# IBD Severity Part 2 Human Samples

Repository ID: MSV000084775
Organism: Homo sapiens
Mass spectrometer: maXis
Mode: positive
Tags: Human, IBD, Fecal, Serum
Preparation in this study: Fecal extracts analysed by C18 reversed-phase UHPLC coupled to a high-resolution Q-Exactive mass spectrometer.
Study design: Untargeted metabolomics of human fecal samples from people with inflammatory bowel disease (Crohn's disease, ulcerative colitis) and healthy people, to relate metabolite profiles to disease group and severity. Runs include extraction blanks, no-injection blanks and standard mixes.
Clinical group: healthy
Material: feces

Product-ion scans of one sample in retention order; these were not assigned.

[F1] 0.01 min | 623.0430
289.942	41
290.927	43
331.952	68
351.962	47
393.971	164
413.977	133
415.972	140
455.986	160
457.983	46
475.994	201
477.989	323
540.007	999
541.008	90
558.017	320
559.024	40

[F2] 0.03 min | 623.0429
289.945	47
309.953	40
331.952	79
351.959	47
393.972	174
413.977	95
415.973	123
455.987	166
457.983	50
475.993	166
477.988	381
478.989	48
540.006	999
541.009	102
558.017	350

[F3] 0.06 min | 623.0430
125.991	44
289.942	46
331.954	72
351.960	68
393.970	135
395.968	44
413.977	88
415.972	126
455.988	159
457.984	62
475.995	195
477.990	408
478.993	53
540.006	999
541.009	105
558.017	306

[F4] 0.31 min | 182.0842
65.039	75
67.054	14
77.038	125
91.054	999
92.057	51
94.041	16
95.049	301
96.046	20
105.044	48
107.049	260
108.052	22
109.063	18
117.058	35
118.064	22
119.048	188
120.055	18
123.044	70
136.074	67

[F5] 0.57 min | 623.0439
289.940	46
291.940	46
331.951	71
351.961	66
393.971	217
413.977	115
415.972	117
455.989	177
457.987	43
475.993	197
477.990	315
540.006	999
541.010	126
558.016	280

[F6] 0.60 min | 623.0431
289.945	63
331.954	83
351.958	56
393.971	174
413.979	89
415.970	111
455.989	156
457.982	66
475.998	163
477.989	309
478.985	49
540.005	999
541.010	86
558.017	282

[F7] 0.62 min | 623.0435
331.952	99
351.960	55
393.971	169
413.975	132
415.974	155
455.988	199
457.982	62
475.993	212
477.989	358
540.006	999
541.009	114
558.015	318

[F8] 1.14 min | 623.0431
331.954	104
351.960	62
353.959	43
393.969	166
413.976	103
415.973	141
455.988	147
457.984	54
475.992	144
477.989	325
540.005	999
541.008	98
558.016	278

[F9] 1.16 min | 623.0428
125.991	44
287.949	45
289.944	53
331.954	118
351.964	67
353.955	46
393.971	211
413.977	159
415.972	89
455.991	149
457.985	84
475.994	243
477.989	336
540.005	999
541.006	104
558.018	326

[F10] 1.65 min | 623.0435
289.943	46
331.952	59
333.948	46
351.960	77
393.972	159
413.977	97
415.970	109
455.987	240
457.979	55
475.989	158
477.988	417
540.005	999
541.009	134
558.018	365

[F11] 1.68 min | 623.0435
331.954	87
351.958	78
393.971	190
395.965	46
413.975	73
415.972	136
416.960	45
455.989	160
457.986	47
475.992	204
477.990	319
478.989	47
540.005	999
541.005	110
558.016	313

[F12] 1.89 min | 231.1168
91.053	60
115.054	46
116.059	47
117.057	67
118.065	132
130.065	346
142.068	44
143.073	999
144.077	95
146.058	66
154.065	123
156.081	299
157.086	142
158.096	764
159.100	57
167.073	163
168.080	300
169.087	53

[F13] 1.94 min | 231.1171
91.053	37
115.055	80
116.061	45
117.058	98
118.065	133
129.069	53
130.065	332
142.065	64
143.073	999
144.078	173
154.065	136
156.081	280
157.088	99
158.096	617
159.099	71
167.073	132
168.081	285
169.084	63

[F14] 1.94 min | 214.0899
84.959	199
110.086	51
115.057	58
130.065	75
154.064	319
155.066	65
166.066	110
167.072	641
168.080	999
169.084	144

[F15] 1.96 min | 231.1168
91.053	44
115.054	125
117.057	111
118.065	127
130.065	284
142.065	57
143.073	999
144.078	134
146.060	53
154.066	124
155.070	47
156.080	243
157.088	129
158.096	691
159.100	51
167.073	137
168.080	310
169.086	59

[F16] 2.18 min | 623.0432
269.936	50
289.940	48
331.954	77
351.961	74
393.972	167
395.967	46
413.977	133
415.972	178
455.986	197
457.982	80
475.995	221
477.990	378
540.007	999
541.012	142
558.016	319

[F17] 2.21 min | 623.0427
289.945	58
331.952	54
351.959	77
373.961	51
393.972	210
413.977	96
415.974	163
455.987	183
457.984	50
475.994	176
477.988	395
478.990	44
540.006	999
541.009	106
558.018	333

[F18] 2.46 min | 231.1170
91.054	44
115.053	84
117.058	68
118.064	118
129.069	46
130.065	360
142.066	45
143.073	999
144.078	164
146.060	66
154.065	152
156.080	264
157.087	139
158.096	735
159.099	77
167.073	120
168.081	361
169.084	53

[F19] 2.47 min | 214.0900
84.959	54
117.058	36
128.059	60
130.065	98
143.073	41
154.064	254
155.065	74
167.073	517
168.081	999
169.081	58
170.095	33
186.030	33

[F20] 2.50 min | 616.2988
70.064	132
173.131	166
188.069	120
199.106	147
217.118	527
229.125	137
231.109	120
264.135	120
270.083	132
287.094	280
393.971	162
408.064	130
413.971	218
448.700	130
455.990	301
477.992	309
540.006	999
558.018	149

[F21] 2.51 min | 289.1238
84.081	65
110.073	70
129.069	87
130.064	62
143.087	64
146.058	73
155.071	115
156.078	169
167.074	130
168.081	208
169.087	60
170.095	999
171.098	102
180.082	167
198.090	74
212.070	111
216.099	81
226.086	67

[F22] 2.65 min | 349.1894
84.081	999
95.059	384
110.070	359
120.080	738
129.100	625
130.063	847
135.045	350
136.078	512
138.091	394
147.065	350
167.077	453
170.058	453
211.087	374
212.073	537
212.103	901
244.080	379
254.085	468
331.131	354

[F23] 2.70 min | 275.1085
80.049	111
84.080	144
92.050	372
95.061	187
107.060	130
108.043	622
115.052	109
124.087	628
128.059	160
129.069	607
130.067	135
156.012	201
156.081	780
166.066	117
168.077	124
184.076	999
202.088	220
213.113	151

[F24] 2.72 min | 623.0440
269.936	37
289.943	51
290.927	55
331.953	53
351.961	56
352.944	37
373.968	42
393.971	146
413.975	100
415.969	115
455.989	150
457.982	53
475.994	206
477.989	354
478.990	45
540.006	999
541.008	81
558.015	278

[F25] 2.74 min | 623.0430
289.944	56
331.951	104
351.961	75
353.955	52
393.971	188
395.968	45
413.979	119
415.973	105
455.987	124
457.986	57
475.993	228
477.991	354
540.006	999
541.008	88
558.016	313

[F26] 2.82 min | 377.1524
70.063	62
72.081	99
84.080	87
102.056	66
110.071	135
120.081	239
121.092	64
129.099	72
141.103	71
172.087	695
198.065	75
200.082	111
216.076	295
233.168	118
243.089	999
244.086	133
260.102	62
316.129	66

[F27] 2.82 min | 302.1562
70.065	262
114.055	82
116.071	164
117.056	219
118.064	82
129.102	98
130.064	393
132.081	999
133.083	81
142.068	225
143.070	89
144.083	123
150.938	84
159.092	774
160.075	100
160.094	105
170.062	260
172.076	92

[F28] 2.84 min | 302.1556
56.964	75
70.063	92
84.080	168
110.072	86
120.078	68
125.073	84
130.065	221
132.080	999
133.080	67
142.066	226
143.069	74
144.080	151
159.092	608
160.075	173
167.073	68
170.060	235
173.105	78
199.031	64

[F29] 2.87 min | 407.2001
70.065	122
72.080	123
84.044	137
84.081	91
86.095	147
96.043	100
103.060	90
110.071	103
120.080	148
125.073	98
129.100	170
163.041	98
188.082	96
189.085	111
217.101	101
258.157	91
349.182	999
350.184	116

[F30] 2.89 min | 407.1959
84.043	209
84.081	281
86.098	303
102.054	211
120.079	213
136.077	312
149.063	178
157.063	143
178.120	143
191.086	197
206.111	171
214.094	193
223.026	270
227.908	145
241.041	160
314.144	165
349.182	999
350.191	195

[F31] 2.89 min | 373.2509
84.046	54
86.097	234
110.070	69
129.103	84
132.080	78
163.125	63
187.006	549
197.126	94
205.018	654
206.020	120
219.112	59
223.028	999
224.032	91
233.161	89
241.038	695
242.041	62
259.046	55
269.135	55

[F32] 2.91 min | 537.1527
120.080	118
136.074	106
187.006	80
205.016	672
206.024	109
223.027	999
224.027	81
241.039	794
242.045	62
243.038	61
259.051	162
292.117	75
300.140	75
342.067	59
371.079	437
389.087	280
534.201	84
535.215	69

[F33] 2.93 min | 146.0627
56.965	109
71.950	48
75.021	211
77.038	543
81.034	102
91.052	132
94.040	93
101.039	198
102.045	55
103.055	85
105.044	213
107.050	217
115.057	48
119.050	61
128.049	999
129.047	334
146.061	249

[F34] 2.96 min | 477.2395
70.066	329
86.098	999
111.077	311
115.086	486
120.080	495
148.112	320
159.093	329
173.088	333
177.060	315
187.088	306
187.120	333
201.017	306
265.159	311
270.142	306
277.117	342
279.122	329
286.073	329
309.101	302

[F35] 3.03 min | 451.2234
84.080	100
86.095	49
96.079	93
103.051	46
121.082	51
122.094	49
129.104	63
130.107	43
136.074	77
166.085	46
205.140	46
256.069	48
275.112	48
289.093	45
291.127	66
292.126	46
393.209	999
394.212	200

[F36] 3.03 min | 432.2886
72.079	999
84.080	833
86.096	592
89.060	426
96.085	530
110.069	426
120.082	635
129.101	666
130.066	537
133.086	839
134.094	426
136.075	438
138.057	426
142.127	549
192.101	506
218.124	592
220.132	537
413.167	419

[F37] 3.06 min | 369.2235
58.961	56
70.066	56
84.044	56
84.959	58
105.033	346
106.037	72
110.069	59
120.078	56
129.102	83
134.058	59
136.078	66
146.061	57
158.102	61
162.091	999
177.052	126
231.148	131
237.099	61
353.958	59

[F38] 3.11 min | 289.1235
84.079	64
105.070	70
120.078	88
147.064	64
178.088	51
186.058	68
212.068	58
213.106	78
214.129	87
228.088	64
229.097	999
230.102	320
243.113	71

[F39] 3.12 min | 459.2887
84.079	100
86.097	132
87.043	143
89.060	999
90.061	62
110.069	49
129.102	122
133.085	517
134.088	102
136.077	70
138.090	58
159.091	61
167.049	55
175.079	55
177.112	66
180.101	54
195.109	58
342.104	64

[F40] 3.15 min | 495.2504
110.072	106
120.081	255
136.076	137
149.060	107
161.057	157
175.038	266
187.079	94
215.140	87
309.079	107
350.100	108
351.084	208
382.165	85
408.146	759
409.146	241
425.173	137
437.238	999
438.240	196
479.223	103

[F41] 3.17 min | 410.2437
84.080	127
86.095	144
117.070	150
131.085	123
159.118	175
181.103	130
209.133	137
227.179	356
237.163	348
255.176	531
256.178	155
273.186	187
283.171	300
287.147	296
315.145	149
333.153	335
351.161	999
352.164	267

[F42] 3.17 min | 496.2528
70.066	302
129.100	262
136.075	378
161.060	242
166.086	208
175.039	159
180.103	244
192.045	177
223.153	258
267.100	197
269.044	163
309.069	155
325.103	154
351.083	179
408.141	999
409.149	305
437.235	703
438.239	164

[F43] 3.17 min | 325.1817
70.066	38
83.086	32
96.081	46
120.080	53
122.060	68
124.075	126
125.078	33
136.076	961
137.080	66
138.091	35
164.070	999
165.072	98
182.083	71
182.151	32
222.112	50
250.106	43
257.144	39
270.115	73

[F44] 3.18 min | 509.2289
84.081	414
86.096	533
96.041	395
110.069	652
173.127	347
187.151	471
201.120	428
209.058	343
256.052	347
257.092	376
263.098	442
271.110	385
373.196	333
379.151	466
411.108	323
451.219	999
492.249	381
507.204	542

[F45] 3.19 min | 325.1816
95.049	28
96.083	38
106.065	34
120.080	50
122.060	33
123.080	27
124.075	135
125.080	25
126.090	34
136.076	999
137.078	87
151.058	26
164.071	902
165.074	142
166.050	27
178.122	25
182.080	73
270.115	76

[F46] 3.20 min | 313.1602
91.056	161
103.054	196
120.080	999
131.053	83
134.095	84
138.073	63
151.123	52
152.066	52
163.064	61
166.095	52
181.073	55
198.020	58
209.097	55
249.065	59
252.095	63

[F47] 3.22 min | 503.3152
70.065	59
86.096	72
87.044	166
89.060	999
90.063	76
95.051	41
129.103	78
131.070	53
133.085	872
134.094	66
177.112	123
178.115	38
180.104	33
183.110	40
195.080	42
195.130	42
215.138	41
381.185	36

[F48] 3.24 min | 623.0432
331.953	94
393.970	118
413.974	123
415.976	75
455.989	164
475.995	167
477.989	409
478.978	50
540.006	999
541.006	106
558.015	354

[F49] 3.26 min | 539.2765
145.058	189
156.068	196
166.088	217
180.106	180
187.105	215
209.101	208
209.130	252
229.155	219
245.078	180
263.114	196
280.139	205
341.128	194
359.158	182
372.101	175
430.131	224
481.266	999
482.266	194
501.228	198

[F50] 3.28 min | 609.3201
86.096	719
131.087	551
137.077	682
164.120	962
166.086	616
171.112	560
185.059	551
197.124	710
201.124	654
211.146	551
213.122	775
325.116	663
471.207	607
481.192	579
520.202	887
532.045	598
553.230	841
606.263	999

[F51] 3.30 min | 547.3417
87.044	75
89.059	999
90.063	68
120.082	83
129.102	134
133.086	974
134.089	132
135.089	56
136.073	63
169.132	53
177.113	281
180.099	101
241.131	71
287.105	66
291.102	59
381.097	65
425.190	61
544.233	54

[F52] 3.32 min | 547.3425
72.082	51
87.044	81
89.059	999
90.061	78
116.066	60
129.103	57
131.072	90
133.085	776
134.088	54
136.075	101
159.077	44
176.108	49
177.108	87
180.106	51
202.089	44
215.139	69
310.105	44
376.142	44

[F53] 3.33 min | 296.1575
84.082	605
108.080	657
125.073	999
149.060	920
150.115	683
162.062	754
167.120	622
169.074	526
175.077	639
178.105	552
189.044	894
215.025	841
296.161	517

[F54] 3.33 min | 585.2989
86.096	28
110.073	15
129.103	11
136.074	19
159.077	14
166.091	16
169.143	11
199.179	15
295.100	12
314.132	13
370.730	12
423.168	14
492.126	11
525.287	64
526.285	18
583.186	15
583.224	19
583.293	999

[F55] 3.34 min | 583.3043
70.065	125
86.097	267
120.084	195
128.070	118
129.105	187
130.089	129
166.087	141
169.104	118
173.129	134
201.122	128
213.091	328
245.116	251
249.106	141
342.131	192
359.168	152
525.285	999
526.288	229
527.287	141

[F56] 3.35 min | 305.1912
83.085	108
84.081	51
120.079	163
121.091	119
122.088	59
133.102	55
136.077	148
136.109	87
137.080	52
138.055	49
138.092	180
140.003	67
164.070	68
176.141	50
180.101	999
181.109	55
199.017	52
201.126	49

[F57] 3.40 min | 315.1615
133.087	51
145.018	75
160.056	53
183.081	56
189.042	89
196.088	94
205.092	81
207.050	86
207.089	64
218.098	86
233.070	202
240.112	85
251.079	150
262.120	62
271.131	67
277.093	185
293.145	226
315.157	999

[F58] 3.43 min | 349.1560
86.096	64
120.079	98
130.065	60
175.102	48
180.102	202
181.099	60
204.063	362
205.109	43
266.053	47
285.070	60
294.009	60
314.190	51
330.143	67
347.158	999

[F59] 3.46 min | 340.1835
84.079	166
89.059	233
129.052	154
130.049	131
133.087	191
144.077	127
147.117	229
177.110	168
180.104	201
192.110	127
202.084	139
277.097	150
315.660	276
316.167	143
337.172	172
337.672	999
338.171	286
338.676	174

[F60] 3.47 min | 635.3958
89.060	807
133.086	999
134.090	88
166.090	64
177.110	244
289.153	67
311.141	51
313.120	62
313.155	99
337.120	125
338.124	56
339.138	109
385.142	64
452.216	182
478.197	241
479.204	112
619.275	124
620.280	80
